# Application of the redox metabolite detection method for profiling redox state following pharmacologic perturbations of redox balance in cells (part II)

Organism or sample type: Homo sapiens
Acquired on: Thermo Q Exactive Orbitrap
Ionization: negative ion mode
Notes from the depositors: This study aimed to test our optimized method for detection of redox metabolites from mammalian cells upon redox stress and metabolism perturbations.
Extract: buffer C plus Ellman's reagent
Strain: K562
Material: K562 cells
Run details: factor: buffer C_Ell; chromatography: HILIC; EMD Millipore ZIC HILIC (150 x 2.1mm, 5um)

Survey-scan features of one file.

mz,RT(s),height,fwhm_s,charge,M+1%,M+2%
166.054,17,1.3e6,7,-,-,-
166.054,27,1.3e6,11,-,-,-
116.929,63,6.1e6,41,-,-,-
166.054,68,1.4e6,9,-,-,-
166.054,83,1.4e6,15,-,-,-
773.539,96,1.3e6,13,1,59,-
885.555,96,1.2e6,9,1,48,-
861.556,96,1.1e6,13,1,46,-
819.523,96,1.1e6,9,-,-,-
747.521,98,2.7e6,13,1,58,20
273.127,99,3.4e6,11,2,24,-
818.560,100,3.3e6,19,1,48,-
868.577,100,1.1e6,15,1,50,-
742.543,100,1.0e6,28,1,40,-
536.505,101,1.1e6,11,1,46,5
820.575,102,1.2e7,34,1,47,14
283.264,102,7.1e6,12,1,21,2
792.545,102,5.8e6,19,1,43,17
265.148,102,4.9e6,8,1,12,-
846.593,102,4.7e6,26,1,55,-
281.249,102,3.4e6,15,1,19,-
309.174,102,1.6e6,9,1,16,-
766.529,102,1.4e6,23,-,-,-
353.201,102,1.0e6,6,1,13,-
374.246,104,6.3e6,10,1,25,2
255.233,104,1.5e7,12,1,16,1
298.943,104,3.5e6,8,-,-,-
94.981,104,1.6e6,17,-,-,-
763.566,104,1.5e6,34,-,-,-
422.997,107,1.6e8,11,1,18,8
379.007,107,1.2e8,11,1,16,8
333.014,107,2.3e7,11,1,17,8
226.018,107,2.1e7,11,1,8,5
306.986,107,1.1e7,11,1,11,7
242.013,107,1.0e7,11,1,8,4
847.006,107,3.1e6,11,1,38,27
347.035,107,3.1e6,10,1,20,6
205.160,107,2.6e6,17,1,15,-
227.202,107,2.5e6,9,1,17,-
299.259,107,1.7e6,12,1,30,-
332.006,107,1.6e6,10,-,-,-
349.009,107,1.4e6,10,1,19,-
848.606,107,1.3e6,53,-,-,-
350.976,108,1.9e7,11,1,14,10
393.023,108,1.1e6,11,-,-,-
260.992,108,1.0e6,11,1,7,-
408.981,109,7.7e7,10,1,16,7
364.991,109,6.4e7,8,1,14,9
153.997,109,2.3e7,13,1,8,4
318.998,109,1.7e7,10,1,14,16
212.002,109,9.1e6,11,1,8,7
227.997,109,4.3e6,8,1,8,5
291.003,109,3.3e6,10,1,15,8
275.008,109,2.9e6,8,1,16,8
832.989,109,2.9e6,8,1,42,-
152.989,109,2.2e6,13,-,-,-
454.969,109,1.7e6,12,1,26,-
334.994,109,1.1e6,8,-,-,-
317.990,109,1.1e6,10,-,-,-
169.992,111,1.6e6,15,-,-,-
199.171,111,1.3e6,13,-,-,-
456.973,111,1.2e6,10,-,-,-
293.177,111,1.1e6,19,-,-,-
547.963,113,1.0e7,10,1,26,43
556.327,116,1.8e6,18,1,31,-
157.124,117,4.7e6,8,1,10,-
165.041,117,2.2e6,11,-,-,-
498.290,117,1.3e6,12,1,33,-
192.049,119,3.1e8,11,1,11,5
333.092,119,3.0e8,7,1,17,4
289.102,119,7.7e7,7,1,16,4
171.139,119,1.7e7,11,1,12,-
667.193,119,1.5e7,6,1,38,12
117.035,119,2.9e6,11,-,-,-
74.007,119,2.9e6,9,-,-,-
193.048,119,1.6e6,11,-,-,-
158.061,119,1.4e6,8,-,-,-
417.074,119,1.4e6,11,1,16,-
433.017,119,1.2e6,9,1,21,-
229.959,119,1.1e6,8,-,-,-
255.114,120,1.5e6,8,1,13,-
143.108,121,3.8e6,9,1,8,-
448.308,124,1.4e6,13,1,34,-
307.112,126,5.3e6,9,1,17,4
129.092,128,2.1e6,9,-,-,-
187.007,130,3.4e6,11,-,-,-
312.055,130,1.5e6,7,1,14,5
255.114,132,1.5e6,6,1,15,-
94.981,132,1.5e6,32,-,-,-
526.166,134,6.4e6,5,1,27,3
262.579,134,3.7e6,4,2,27,-
115.076,134,3.4e6,11,1,8,-
289.120,134,1.9e6,5,1,18,-
129.056,136,6.9e7,15,1,7,1
155.986,141,3.0e7,13,1,7,33
199.976,141,6.0e6,13,1,9,32
125.988,141,4.5e6,13,1,6,34
161.036,141,2.1e6,13,1,8,-
91.022,152,1.5e6,6,-,-,-
192.067,160,5.7e6,17,1,11,-
371.060,162,1.7e6,15,1,24,6
261.937,164,2.1e6,12,1,9,-
134.047,165,4.4e6,13,1,5,-
147.020,165,1.3e6,30,-,-,-
150.990,165,1.0e6,92,-,-,-
170.002,167,1.1e7,11,1,8,31
173.105,169,2.4e7,13,1,6,-
128.047,169,1.9e7,13,1,4,1
115.040,169,6.0e6,13,1,5,-
94.981,169,1.6e6,17,-,-,-
149.998,171,1.8e6,88,-,-,-
178.992,173,4.3e7,86,1,8,4
148.994,175,2.3e7,88,-,-,-
120.999,175,8.1e6,88,-,-,-
193.008,175,6.8e6,103,1,9,-
147.020,175,1.4e6,58,-,-,-
178.051,177,7.4e6,15,1,9,-
121.030,180,1.6e6,15,-,-,-
166.054,184,1.3e6,82,-,-,-
446.972,189,6.1e6,55,1,20,-
353.050,190,3.0e7,14,1,22,4
222.982,190,8.7e6,62,1,9,-
91.022,195,1.1e6,53,-,-,-
381.971,196,1.6e6,21,-,-,-
458.910,198,1.5e7,24,1,17,17
110.991,199,1.6e6,9,-,-,-
94.981,201,1.6e6,56,-,-,-
365.976,203,1.2e7,16,1,14,8
274.984,203,2.1e6,16,1,15,9
126.968,205,6.6e6,9,-,-,-
170.010,205,1.9e6,13,-,-,-
124.993,205,1.5e6,11,-,-,-
124.991,205,1.0e6,6,-,-,-
307.113,208,2.9e6,30,-,-,-
228.127,208,1.7e6,27,-,-,-
410.961,210,1.4e7,17,1,16,-
110.991,210,1.0e7,11,-,-,-
124.994,210,3.9e6,6,-,-,-
319.970,210,3.0e6,19,1,13,10
876.870,214,1.6e6,17,-,-,-
126.968,216,1.8e7,11,-,-,-
168.067,216,3.4e6,11,1,11,-
412.956,216,1.2e6,19,-,-,-
426.962,217,1.4e6,23,-,-,-
107.991,218,1.0e7,11,-,-,-
429.936,218,7.4e6,26,-,-,-
138.986,218,4.5e6,11,-,-,-
339.962,218,1.1e6,22,1,16,-
382.948,219,2.7e6,23,-,-,-
294.961,219,1.8e6,23,-,-,-
154.963,220,4.8e7,26,1,6,9
110.991,220,1.8e7,11,-,-,-
230.947,220,3.3e6,18,-,-,-
136.004,220,3.1e6,26,-,-,-
854.887,220,2.5e6,19,1,42,-
123.009,220,2.4e6,26,-,-,-
229.954,220,1.9e6,18,-,-,-
526.863,220,1.7e6,21,-,-,-
114.968,220,1.5e6,28,-,-,-
212.965,220,1.1e6,23,-,-,-
184.961,223,1.3e8,28,1,6,9
292.965,223,1.4e7,23,1,15,-
142.963,223,3.2e6,26,-,-,-
291.957,223,2.1e6,23,-,-,-
128.964,223,2.0e6,28,-,-,-
185.961,223,1.8e6,32,-,-,-
127.972,223,1.3e6,26,-,-,-
426.938,224,3.8e8,23,1,17,12
338.958,224,9.2e6,21,-,-,-
430.928,224,2.0e6,22,-,-,-
261.959,224,1.4e6,25,1,18,-
340.954,224,1.1e6,17,1,26,-
228.951,225,3.2e7,11,-,-,-
289.102,225,2.9e6,19,-,-,-
82.996,225,2.6e6,32,-,-,-
170.958,225,1.7e6,21,-,-,-
289.954,227,4.5e6,26,-,-,-
129.019,227,1.3e6,13,-,-,-
822.914,229,4.8e6,13,1,42,27
139.989,229,3.4e6,6,-,-,-
122.991,231,2.8e7,23,-,-,-
105.022,231,1.0e6,15,-,-,-
494.891,232,2.0e6,21,-,-,-
394.931,233,2.2e6,6,-,-,-
138.968,233,1.1e6,30,-,-,-
395.174,235,1.2e6,4,-,-,-
394.877,235,1.0e6,6,-,-,-
394.945,239,1.1e7,8,-,-,-
261.990,242,1.3e6,6,-,-,-
124.987,244,3.0e6,15,-,-,-
257.869,244,2.4e6,15,-,-,-
201.021,246,2.7e6,17,-,-,-
812.924,246,2.5e6,23,-,-,-
258.030,246,2.3e6,11,-,-,-
395.054,246,1.5e6,18,-,-,-
350.965,246,1.2e6,6,-,-,-
258.999,248,3.4e6,7,-,-,-
276.982,249,5.9e6,46,-,-,-
122.991,250,5.3e7,21,-,-,-
232.986,250,5.0e6,14,-,-,-
